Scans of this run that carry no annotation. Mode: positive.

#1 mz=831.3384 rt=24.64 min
+++ (>20%): 146.9801, 648.5751, 772.5250
++ (5-20%): 86.1021, 184.0940, 298.2981, 626.5560, 647.5601

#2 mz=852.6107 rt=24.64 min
+++ (>20%): 184.1071, 671.5530
++ (5-20%): 86.1100, 146.9250, 185.0661, 186.0480, 577.5361, 795.5391

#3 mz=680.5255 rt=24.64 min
+++ (>20%): 121.0560, 131.0710, 183.8210, 184.1770, 185.1920, 203.1570, 208.9680, 211.1110, 267.2870, 361.1681, 456.1210, 510.2140, 511.1371, 512.1740, 551.6241, 568.2601, 607.4680, 623.4091, 624.3280, 627.4410, 662.5391
++ (5-20%): 568.6940

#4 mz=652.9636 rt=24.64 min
+++ (>20%): 95.0470, 386.6860, 428.8491, 470.7890, 512.8271, 527.8790, 554.9291, 586.9100
++ (5-20%): 67.0030, 71.0841, 79.0820, 81.0680, 105.0690, 117.0500, 145.1290, 387.1170, 401.4940, 471.1110, 485.0720, 485.9680, 582.2000, 638.4840

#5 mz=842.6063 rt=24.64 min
+++ (>20%): 184.0621
++ (5-20%): 86.0920, 659.5281, 842.5991
+ (<5%): 124.9870, 185.0500

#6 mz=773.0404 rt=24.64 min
+++ (>20%): 69.0270, 86.0210, 111.0850, 149.0680, 149.9890, 166.9730, 184.0791, 185.1441, 221.1880, 224.9630, 239.1890, 268.2381, 269.2710, 295.1490, 314.1980, 368.9431, 465.6900, 490.0610, 490.5520, 490.9890, 712.8961, 729.3620

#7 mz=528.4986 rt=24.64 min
+++ (>20%): 102.0930, 104.0450, 183.9590
++ (5-20%): 57.0110, 85.1220, 262.1781, 264.2570, 472.3231
+ (<5%): 111.0811, 123.0470, 184.9170, 493.4330, 510.7230

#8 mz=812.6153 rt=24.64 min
+++ (>20%): 184.0220, 185.1331, 186.0701
++ (5-20%): 86.0830, 187.0630

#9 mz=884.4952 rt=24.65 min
+++ (>20%): 184.0750
++ (5-20%): 86.0331, 242.0231, 526.3880

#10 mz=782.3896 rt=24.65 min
+++ (>20%): 183.9450
++ (5-20%): 126.0820, 496.4000

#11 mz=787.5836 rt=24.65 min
+++ (>20%): 184.0260, 184.9881, 186.0401
+ (<5%): 86.0150, 187.0860

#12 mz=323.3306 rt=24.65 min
+++ (>20%): 55.0100, 56.9680, 58.9360, 66.9161, 68.9960, 81.0801, 83.0771, 85.0880, 95.0800, 97.1080, 109.1171, 121.0450, 123.0941, 137.0060, 197.1440, 263.1341, 267.1190, 287.1260, 305.3730
++ (5-20%): 151.0600, 175.0101, 195.1750

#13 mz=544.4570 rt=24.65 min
+++ (>20%): 104.1161, 184.1210, 185.0011
++ (5-20%): 68.9951, 80.9000, 86.0401, 121.0760, 123.0351, 155.0651, 262.3241, 282.2231, 355.1121, 356.2420, 383.2050, 384.1380, 415.3020, 433.2290, 489.3841, 527.5250
+ (<5%): 70.9440, 83.0680

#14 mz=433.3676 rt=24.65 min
+++ (>20%): 56.9610, 69.0130, 71.0310, 83.0340, 85.0200, 97.1350, 111.0230, 119.1200, 120.0840, 123.1120, 135.0870, 136.0070, 148.9290, 151.0511, 167.0080, 433.3701
++ (5-20%): 81.0930, 95.0761, 141.1171, 165.0521, 193.1650, 415.4250

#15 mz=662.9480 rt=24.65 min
+++ (>20%): 413.6711, 430.6780, 457.0850, 457.9131, 472.0870, 472.7020, 493.5061, 499.8380, 513.7070, 514.7960, 529.0440, 540.9920, 541.8020, 542.2341, 623.8481
++ (5-20%): 427.2121, 455.1801, 471.7331, 479.7760, 486.6750, 498.9191, 515.2040

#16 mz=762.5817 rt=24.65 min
+++ (>20%): 184.0820, 185.1010, 186.0941
++ (5-20%): 187.0611

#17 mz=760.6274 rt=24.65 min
+++ (>20%): 184.0550, 184.7940, 185.8790

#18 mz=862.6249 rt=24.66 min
+++ (>20%): 86.0680, 184.0341, 264.2770, 478.2600, 502.3930, 503.2870, 520.6110
++ (5-20%): 104.1260, 184.9530, 243.0361, 243.8820, 252.2531, 261.8300, 283.9691, 286.9350, 287.9091, 479.1900, 504.4730, 554.1940, 816.5690, 844.7260
+ (<5%): 259.9770

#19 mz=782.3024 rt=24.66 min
+++ (>20%): 183.8250
++ (5-20%): 104.9730, 496.4120, 599.5690

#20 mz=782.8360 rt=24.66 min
+++ (>20%): 86.9940, 88.0820, 183.7960
++ (5-20%): 126.1670, 496.3830, 599.5110

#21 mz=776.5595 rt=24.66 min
+++ (>20%): 184.0271, 717.5500
++ (5-20%): 86.1190, 593.5450

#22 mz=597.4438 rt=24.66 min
+++ (>20%): 485.3210, 541.4390

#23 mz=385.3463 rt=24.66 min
+++ (>20%): 99.1021, 221.0880, 225.0320, 239.0260
++ (5-20%): 72.9370, 91.0810, 149.0230, 167.0430, 227.0320, 295.0960, 299.0391
+ (<5%): 313.2581, 357.6990

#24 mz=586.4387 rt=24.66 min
+++ (>20%): 474.3940, 530.3190
++ (5-20%): 418.3390, 530.7790

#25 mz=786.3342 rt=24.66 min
+++ (>20%): 184.0520, 185.0260
++ (5-20%): 86.0510, 186.0361

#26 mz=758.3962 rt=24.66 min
+++ (>20%): 183.8010
++ (5-20%): 86.9390, 99.8630, 183.0390, 478.3640, 496.3650, 502.3770, 575.5850
+ (<5%): 99.0400

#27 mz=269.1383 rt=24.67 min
+++ (>20%): 54.9050, 57.0230, 71.0620, 99.0930, 100.0421, 158.1770
++ (5-20%): 55.9150, 69.0051, 72.0461, 81.0590, 83.0411, 83.9900, 107.1410, 109.0710, 112.1350, 123.0490, 137.0060, 146.9480, 148.1481, 214.0990, 227.9110, 242.0391

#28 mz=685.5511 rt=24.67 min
+++ (>20%): 184.1060, 570.5781
++ (5-20%): 91.0200, 225.1600, 358.9050, 502.5331
+ (<5%): 202.1831, 360.0290

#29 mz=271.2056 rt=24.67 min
+++ (>20%): 54.9310, 57.0390, 69.0371, 71.0230, 87.9980, 95.0890, 103.1170, 109.0590, 129.9340, 142.0640, 147.1470, 158.9611, 197.1570, 211.0450, 215.1831, 229.1170, 253.0490
++ (5-20%): 67.0370, 80.9920, 121.0910, 133.0290, 187.0351

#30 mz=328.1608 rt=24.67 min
+++ (>20%): 98.9451, 221.0831, 224.9601, 238.7700, 239.1221
++ (5-20%): 56.9360, 90.9830, 97.0250, 268.2021
+ (<5%): 71.0731, 73.0360, 84.0860, 154.0200, 226.9610, 242.9970, 243.8660, 310.3620

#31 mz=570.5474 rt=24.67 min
+++ (>20%): 66.9760, 69.0711, 71.0461, 81.0090, 83.0471, 85.0920, 95.0790, 97.1090, 109.1460, 111.0670, 121.0831, 135.1781, 225.2341, 254.3220, 272.2950
++ (5-20%): 86.0720, 93.0340, 96.0011, 107.1440, 137.0720, 149.1030, 514.3030

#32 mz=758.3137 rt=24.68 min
+++ (>20%): 95.9600, 97.8830, 105.0030, 127.8570, 478.4051, 496.4120, 502.3630, 575.5300
++ (5-20%): 106.0050, 107.0820, 119.9840, 185.9200, 313.2831, 520.4191
+ (<5%): 124.0440, 443.3320

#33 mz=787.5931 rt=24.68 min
+++ (>20%): 184.1210, 185.0511, 186.0661
++ (5-20%): 86.1151, 187.1261, 214.0750, 267.2451
+ (<5%): 310.2630, 478.3551, 502.4840

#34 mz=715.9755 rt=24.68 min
+++ (>20%): 184.1351, 357.7150, 384.6650, 385.8530, 399.8770, 400.7831, 427.8960, 441.8530, 469.8801, 484.7751, 511.9410, 515.8500, 544.0861, 579.8781, 593.2051, 607.1050
++ (5-20%): 469.0820, 469.5660, 483.9061, 564.7730, 565.9451, 579.0311

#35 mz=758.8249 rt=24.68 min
+++ (>20%): 88.1120, 96.0730, 97.9161, 98.9380, 99.9850, 105.0400, 106.0430, 107.0480, 125.8500, 126.8390, 478.4020, 496.4090, 502.4450, 575.5590
++ (5-20%): 101.9410, 117.8800, 185.8890, 313.2750, 419.2820, 443.3260, 520.3680
+ (<5%): 90.0090

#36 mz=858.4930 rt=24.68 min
+++ (>20%): 86.0390, 184.1440, 242.0180, 286.0360, 478.3451, 502.3711
++ (5-20%): 259.9200, 443.1701, 558.2690
+ (<5%): 185.0410, 269.0770, 419.3260, 496.2471

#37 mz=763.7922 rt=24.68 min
+++ (>20%): 184.1110, 185.0280, 186.1021, 187.0660
++ (5-20%): 86.0991, 188.0441

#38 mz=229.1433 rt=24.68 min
+++ (>20%): 69.0250, 100.0940
++ (5-20%): 54.9540, 57.0030, 87.9930, 95.0971, 114.1360, 151.0190
+ (<5%): 83.0710, 97.0720, 109.1400

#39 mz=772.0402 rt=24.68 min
+++ (>20%): 73.0730, 85.0341, 166.9541, 184.0740, 195.9960, 198.1090, 221.1280, 225.1490, 239.0930, 295.0860, 299.0190, 489.8950, 490.4691, 728.3460
++ (5-20%): 71.0530, 82.9760, 224.7831, 312.9500, 313.2680, 369.2261, 533.7770, 648.8270

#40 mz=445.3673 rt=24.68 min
+++ (>20%): 72.9501, 91.0210, 167.0950, 203.1410, 204.0381, 358.9780
++ (5-20%): 57.0051, 71.0611, 121.0910, 139.0921, 140.0150, 148.9920, 184.9930, 185.9230, 223.0891, 225.0370, 239.1300, 325.0031, 341.0020

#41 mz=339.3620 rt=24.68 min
+++ (>20%): 54.9190, 56.9250, 68.9520, 71.0710, 80.9501, 82.9781, 85.1020, 95.0831, 97.0930, 98.1280, 100.9971, 109.0831, 111.0860, 121.1351, 123.0520, 125.1370, 135.0011, 149.0240, 283.0390, 283.3480, 321.2530, 322.2680

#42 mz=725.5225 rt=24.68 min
+++ (>20%): 542.4821, 666.5831
++ (5-20%): 86.1141, 147.0011, 184.1271, 542.0760

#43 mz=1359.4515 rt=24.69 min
+++ (>20%): 95.1140, 104.1380, 462.7450, 490.8200, 505.3580, 521.7291, 532.7401, 546.7441, 574.7501, 575.0740, 575.5060, 588.9260, 589.7090, 592.0310, 616.0760, 616.9200, 633.8331, 648.9320, 676.0460, 684.8570, 698.8621
++ (5-20%): 726.7130

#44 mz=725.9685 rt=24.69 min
+++ (>20%): 184.1660, 542.5041, 666.4200
++ (5-20%): 90.9801, 123.0330, 146.9921, 204.9060, 239.1980, 239.9900, 263.3120, 282.7780, 286.2700, 348.0660, 376.1980, 390.1121, 485.1940, 534.4641, 542.8831, 624.2640, 629.1541, 697.9090, 703.2040

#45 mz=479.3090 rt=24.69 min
+++ (>20%): 86.0461, 87.0540, 163.0140, 297.9970, 372.1580, 420.2621
++ (5-20%): 149.0340, 166.9460, 221.1031, 222.0040, 222.9821, 224.0470, 226.0621, 227.0620, 239.0961, 240.0731, 241.1060, 284.1290, 297.1390, 299.9991, 300.9820, 419.1790

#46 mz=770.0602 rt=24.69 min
+++ (>20%): 184.0560
++ (5-20%): 86.1090, 146.8770, 185.0820, 478.2961, 502.4180, 597.5590, 598.4791, 721.5050, 722.4611, 759.6210
+ (<5%): 503.3381

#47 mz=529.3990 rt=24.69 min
+++ (>20%): 104.0991, 184.0630
++ (5-20%): 511.4070
+ (<5%): 86.0301

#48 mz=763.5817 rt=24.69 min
+++ (>20%): 184.0860, 185.1371, 186.0311, 186.9980
++ (5-20%): 86.0800, 187.9841
+ (<5%): 87.1121

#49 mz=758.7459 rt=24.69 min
+++ (>20%): 86.9150, 88.9490, 94.0230, 98.9770, 126.8340
++ (5-20%): 104.9710, 107.0590, 126.1640, 185.8730, 478.4081, 496.4070
+ (<5%): 91.9830, 101.1100, 502.3860

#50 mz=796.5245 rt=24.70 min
+++ (>20%): 162.8640, 184.1310, 738.4800
++ (5-20%): 86.0530, 185.0410
+ (<5%): 576.5291

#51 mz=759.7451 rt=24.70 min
+++ (>20%): 86.0350, 86.9810, 88.0170, 89.9090, 104.9710, 106.8650, 125.9590, 126.9250, 127.9790, 185.9090, 478.4010, 479.3491, 496.3920, 497.3990, 502.3470, 503.4200, 576.5230
++ (5-20%): 91.9130, 101.0190, 101.8490, 106.0120, 521.3781

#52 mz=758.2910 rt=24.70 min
+++ (>20%): 88.0580, 99.0410, 99.9300, 105.0420, 106.9270, 125.8280, 127.9930, 478.3850, 496.4330, 502.3970, 575.5590
++ (5-20%): 85.8800, 93.8710, 101.8850, 120.0690, 144.0560, 186.0130, 313.3021, 419.1970, 443.3401, 520.4030

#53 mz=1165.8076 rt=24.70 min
+++ (>20%): 86.0411, 184.0271, 478.3741, 502.3850
++ (5-20%): 104.1401, 109.0950, 124.9551, 162.9480, 198.0830, 363.9200, 364.9041, 419.3210, 443.1731, 496.2940, 497.2770, 503.3050, 521.1851, 575.5870, 576.6100, 683.2640, 815.6070
+ (<5%): 338.2071

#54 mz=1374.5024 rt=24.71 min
+++ (>20%): 462.6950, 588.9221, 589.7921, 616.9710, 648.9250, 676.0151
++ (5-20%): 463.0450, 532.6851, 545.9481, 546.7661, 547.7151, 574.9061, 615.1320, 615.9460, 647.7930, 648.1060, 649.3691, 673.9191, 675.0230, 676.3620, 799.7600, 800.1050

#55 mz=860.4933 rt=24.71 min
+++ (>20%): 86.0760, 184.0480, 242.9570, 478.4490, 502.3790, 503.3190
++ (5-20%): 104.1250, 125.0531, 162.8551, 184.9050, 241.9831, 258.9431, 285.7460, 286.1630, 286.8781, 287.2421, 419.2671, 443.3350, 479.2960, 497.3490, 756.4370, 815.4951

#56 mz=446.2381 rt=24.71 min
+++ (>20%): 73.0081, 90.9741, 99.0031, 149.0330, 359.1021, 359.9730
++ (5-20%): 74.0360, 149.9390, 167.0781, 167.9890, 186.0811, 202.8900, 203.2460, 204.0950, 205.1510, 225.0940, 268.9570, 325.8620, 335.6730, 342.0730, 358.7680, 430.1470

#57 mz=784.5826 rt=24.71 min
+++ (>20%): 183.9810, 184.9800

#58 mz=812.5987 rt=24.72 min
+++ (>20%): 184.0540, 184.9991, 186.0330
++ (5-20%): 86.1050, 186.9620

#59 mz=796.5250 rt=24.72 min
+++ (>20%): 86.0770, 184.1331, 198.0700
++ (5-20%): 87.0700, 163.0040, 164.9350, 615.3390, 739.4890
+ (<5%): 98.9930, 104.0900, 575.5660

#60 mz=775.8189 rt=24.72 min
+++ (>20%): 184.1051, 198.1311, 199.1180
++ (5-20%): 185.1650, 216.1571, 221.1100, 246.9370, 356.3470, 384.8840, 397.2321, 514.9800, 605.9370, 607.4440, 678.0920, 694.2110
+ (<5%): 72.0391, 93.0120, 426.8280, 542.8400

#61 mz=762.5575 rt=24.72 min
+++ (>20%): 184.1451, 185.0260, 186.0441
++ (5-20%): 187.0820

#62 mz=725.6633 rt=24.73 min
+++ (>20%): 542.5330, 666.3940
++ (5-20%): 140.1691, 146.8900, 148.8840, 184.1080, 265.1851, 339.2610, 360.2350, 392.0240, 568.4320, 601.4341, 666.8190
+ (<5%): 189.1820, 518.0140, 599.4120

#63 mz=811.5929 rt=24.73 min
+++ (>20%): 184.0370, 185.0220, 186.0141
++ (5-20%): 86.0940
+ (<5%): 124.9600

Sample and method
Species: Homo sapiens
Acquired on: Orbitrap Eclipse
Method: MS/MS in quadrupole linear ion trap
Material: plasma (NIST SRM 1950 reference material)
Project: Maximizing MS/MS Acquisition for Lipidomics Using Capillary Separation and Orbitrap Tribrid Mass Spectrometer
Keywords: lipidomics, nanoLC, tribrid instrument
